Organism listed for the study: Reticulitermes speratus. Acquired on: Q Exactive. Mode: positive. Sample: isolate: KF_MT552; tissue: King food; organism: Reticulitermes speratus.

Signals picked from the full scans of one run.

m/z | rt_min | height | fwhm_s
299.0787 | 0.35 | 2.2e5 | 6
239.0949 | 0.35 | 1.8e5 | 6
281.0511 | 0.35 | 1.1e5 | 6
221.0845 | 0.35 | 1.1e5 | 6
224.0630 | 0.35 | 9.4e4 | 6
355.0699 | 0.35 | 8.7e4 | 6
300.0606 | 0.35 | 7.5e4 | 6
391.2843 | 0.35 | 7.4e4 | 6
311.1344 | 0.35 | 7.0e4 | 6
301.0581 | 0.35 | 6.4e4 | 6
279.1592 | 0.35 | 5.1e4 | 6
225.0429 | 0.35 | 4.6e4 | 9
287.2216 | 0.78 | 7.5e4 | 8
304.2481 | 0.78 | 4.3e4 | 12
223.0637 | 1.29 | 2.3e5 | 6
299.0616 | 1.29 | 1.8e5 | 6
287.2216 | 1.29 | 1.5e5 | 6
298.0817 | 1.29 | 1.4e5 | 6
304.2481 | 1.29 | 8.9e4 | 6
299.0789 | 1.29 | 8.9e4 | 6
239.0950 | 1.29 | 6.6e4 | 6
221.0845 | 1.29 | 4.5e4 | 6
281.0511 | 1.29 | 4.2e4 | 6
355.0700 | 1.29 | 4.0e4 | 6
223.0637 | 1.54 | 1.1e5 | 10
372.1011 | 1.54 | 8.6e4 | 10
287.2216 | 1.54 | 6.5e4 | 10
298.0813 | 1.54 | 5.4e4 | 10
223.0637 | 2.33 | 2.1e5 | 13
299.0616 | 2.33 | 1.5e5 | 18
298.0816 | 2.33 | 1.2e5 | 13
299.0789 | 2.33 | 8.1e4 | 14
239.0949 | 2.33 | 6.2e4 | 13
281.0511 | 2.33 | 4.1e4 | 18
235.1693 | 2.58 | 2.2e5 | 20
541.8747 | 2.58 | 2.1e5 | 14
229.1435 | 2.58 | 1.7e5 | 20
513.8072 | 2.58 | 1.5e5 | 5
325.1779 | 2.58 | 1.1e5 | 13
306.2262 | 2.58 | 9.8e4 | 8
262.2015 | 2.58 | 6.9e4 | 17
445.1207 | 2.58 | 6.2e4 | 7
257.0708 | 2.58 | 6.1e4 | 10
303.1137 | 2.58 | 5.2e4 | 18
432.2803 | 2.58 | 5.1e4 | 17
308.1699 | 2.58 | 5.0e4 | 17
241.2160 | 2.58 | 4.7e4 | 62
232.1543 | 2.61 | 2.2e5 | 25
287.2385 | 2.61 | 1.8e5 | 60
309.2034 | 2.61 | 1.5e5 | 13
522.8440 | 2.61 | 1.3e5 | 14
239.1430 | 2.61 | 1.3e5 | 27
232.1906 | 2.61 | 1.1e5 | 14
231.1592 | 2.61 | 1.1e5 | 10
248.1856 | 2.61 | 8.6e4 | 44
334.2219 | 2.61 | 8.5e4 | 37
287.1684 | 2.61 | 7.0e4 | 9
501.3429 | 2.61 | 6.3e4 | 10
286.2096 | 2.61 | 6.2e4 | 36
223.1692 | 2.61 | 5.7e4 | 43
374.2905 | 2.61 | 5.5e4 | 35
306.1900 | 2.61 | 5.4e4 | 104
271.1901 | 2.61 | 5.3e4 | 51
286.0254 | 2.61 | 4.8e4 | 20
330.2639 | 2.61 | 4.5e4 | 13
321.2058 | 2.61 | 4.4e4 | 29
237.1848 | 2.65 | 1.8e5 | 172
304.1786 | 2.65 | 1.6e5 | 66
246.1701 | 2.65 | 1.4e5 | 31
239.2119 | 2.65 | 1.4e5 | 9
304.3168 | 2.65 | 1.1e5 | 44
239.1641 | 2.65 | 5.2e4 | 25
237.1488 | 2.65 | 4.9e4 | 10
288.1804 | 2.65 | 4.4e4 | 26
660.4317 | 2.65 | 4.1e4 | 19
287.2083 | 2.69 | 1.2e5 | 25
336.9089 | 2.69 | 1.1e5 | 45
276.1808 | 2.69 | 8.0e4 | 71
255.1955 | 2.69 | 5.8e4 | 17
336.2382 | 2.69 | 5.2e4 | 78
247.0378 | 2.69 | 4.6e4 | 34
286.2015 | 2.69 | 4.4e4 | 15
287.1736 | 2.69 | 4.2e4 | 15
338.9072 | 2.69 | 4.1e4 | 26
243.0433 | 2.69 | 4.0e4 | 10
272.1963 | 2.69 | 3.9e4 | 44
404.8163 | 2.73 | 1.9e5 | 13
388.2692 | 2.73 | 9.8e4 | 9
358.9957 | 2.73 | 9.3e4 | 15
262.1650 | 2.73 | 7.9e4 | 71
251.2004 | 2.73 | 7.7e4 | 52
260.1492 | 2.73 | 6.9e4 | 50
290.2301 | 2.73 | 5.9e4 | 28
244.1907 | 2.73 | 5.5e4 | 18
509.8712 | 2.73 | 5.2e4 | 22
540.1619 | 2.73 | 5.2e4 | 50
246.1338 | 2.73 | 5.2e4 | 27
312.2531 | 2.73 | 4.9e4 | 36
316.1754 | 2.73 | 4.7e4 | 102
275.9734 | 2.73 | 4.7e4 | 43
303.8856 | 2.77 | 2.1e5 | 11
287.2048 | 2.77 | 1.8e5 | 31
449.8142 | 2.77 | 1.7e5 | 11
330.9657 | 2.77 | 1.5e5 | 419
304.2767 | 2.77 | 1.4e5 | 46
468.8453 | 2.77 | 1.4e5 | 13
287.1860 | 2.77 | 1.3e5 | 41
290.2112 | 2.77 | 1.3e5 | 21
322.9503 | 2.77 | 1.2e5 | 11
336.9666 | 2.77 | 1.1e5 | 12
236.1129 | 2.77 | 1.1e5 | 28
643.4056 | 2.77 | 9.6e4 | 12
406.8168 | 2.77 | 9.4e4 | 29
304.2817 | 2.77 | 9.3e4 | 89
289.9044 | 2.77 | 8.9e4 | 24
377.0185 | 2.77 | 8.1e4 | 11
222.1699 | 2.77 | 7.8e4 | 41
364.9617 | 2.77 | 7.7e4 | 18
313.9404 | 2.77 | 7.5e4 | 23
293.9967 | 2.77 | 7.3e4 | 55
249.1846 | 2.77 | 7.0e4 | 20
318.2633 | 2.77 | 6.7e4 | 55
287.2729 | 2.77 | 6.7e4 | 15
346.1858 | 2.77 | 6.3e4 | 46
269.1749 | 2.77 | 6.2e4 | 42
235.1904 | 2.77 | 6.1e4 | 56
359.9934 | 2.77 | 5.7e4 | 35
299.9128 | 2.77 | 5.6e4 | 34
237.1638 | 2.77 | 5.2e4 | 49
252.1956 | 2.77 | 5.1e4 | 20
289.8894 | 2.77 | 4.8e4 | 22
632.4010 | 2.77 | 4.8e4 | 12
315.9405 | 2.77 | 4.8e4 | 17
550.2178 | 2.77 | 4.2e4 | 70
301.2014 | 2.80 | 1.1e5 | 33
303.2180 | 2.80 | 1.1e5 | 82
356.0755 | 2.80 | 9.8e4 | 123
446.1963 | 2.80 | 9.8e4 | 15
365.2285 | 2.80 | 8.7e4 | 44
287.2766 | 2.80 | 7.4e4 | 55
364.9863 | 2.80 | 6.3e4 | 44
329.0401 | 2.80 | 5.5e4 | 34
396.2229 | 2.80 | 4.8e4 | 17
245.1747 | 2.80 | 4.0e4 | 40
253.1798 | 2.83 | 2.2e5 | 63
738.4426 | 2.83 | 1.0e5 | 12
227.2005 | 2.83 | 5.1e4 | 29
238.1883 | 2.83 | 4.5e4 | 62
659.2715 | 2.83 | 4.4e4 | 15
287.1634 | 2.83 | 4.0e4 | 57
308.0900 | 2.86 | 2.1e5 | 63
336.0078 | 2.86 | 1.3e5 | 154
332.2070 | 2.86 | 1.0e5 | 69
316.9866 | 2.86 | 5.3e4 | 44
430.2802 | 2.86 | 5.2e4 | 17
313.0279 | 2.86 | 4.8e4 | 77
235.1370 | 2.86 | 4.1e4 | 17
287.2355 | 2.89 | 1.1e5 | 23
373.1619 | 2.89 | 1.0e5 | 89
390.1891 | 2.89 | 1.0e5 | 65
323.0549 | 2.89 | 8.7e4 | 108
608.3849 | 2.89 | 8.5e4 | 15
243.0262 | 2.89 | 6.2e4 | 46
260.1935 | 2.89 | 5.5e4 | 85
255.9441 | 2.89 | 4.9e4 | 117
333.0868 | 2.89 | 4.7e4 | 82
446.2747 | 2.89 | 4.6e4 | 63
283.1536 | 2.89 | 4.6e4 | 30
540.3013 | 2.89 | 4.2e4 | 17
245.1382 | 2.89 | 4.1e4 | 42
307.2550 | 2.93 | 1.7e5 | 76
287.8883 | 2.93 | 1.6e5 | 26
332.9106 | 2.93 | 5.6e4 | 28
237.1486 | 2.93 | 4.6e4 | 53
641.3900 | 2.93 | 4.5e4 | 30
273.1851 | 2.93 | 4.2e4 | 23
318.9435 | 2.97 | 1.9e5 | 15
404.8163 | 2.97 | 1.8e5 | 11
330.9151 | 2.97 | 1.4e5 | 47
238.0636 | 2.97 | 9.9e4 | 82
234.9470 | 2.97 | 9.4e4 | 28
296.9652 | 2.97 | 7.8e4 | 41
318.9078 | 2.97 | 5.6e4 | 71
304.1925 | 3.01 | 2.3e5 | 58
369.2275 | 3.01 | 1.5e5 | 17
318.1913 | 3.01 | 1.4e5 | 219
504.3530 | 3.01 | 1.3e5 | 13
331.0019 | 3.01 | 1.2e5 | 44
274.1648 | 3.01 | 7.3e4 | 112
287.1710 | 3.01 | 5.9e4 | 32
318.8868 | 3.01 | 5.5e4 | 39
233.1534 | 3.01 | 4.5e4 | 114
234.9564 | 3.01 | 4.1e4 | 30
608.4032 | 3.05 | 1.5e5 | 12
381.3112 | 3.05 | 8.2e4 | 8
341.9240 | 3.05 | 4.6e4 | 55
322.2495 | 3.05 | 4.5e4 | 45
328.0110 | 3.05 | 4.0e4 | 11
362.9909 | 3.08 | 1.2e5 | 67
520.3331 | 3.08 | 5.0e4 | 42
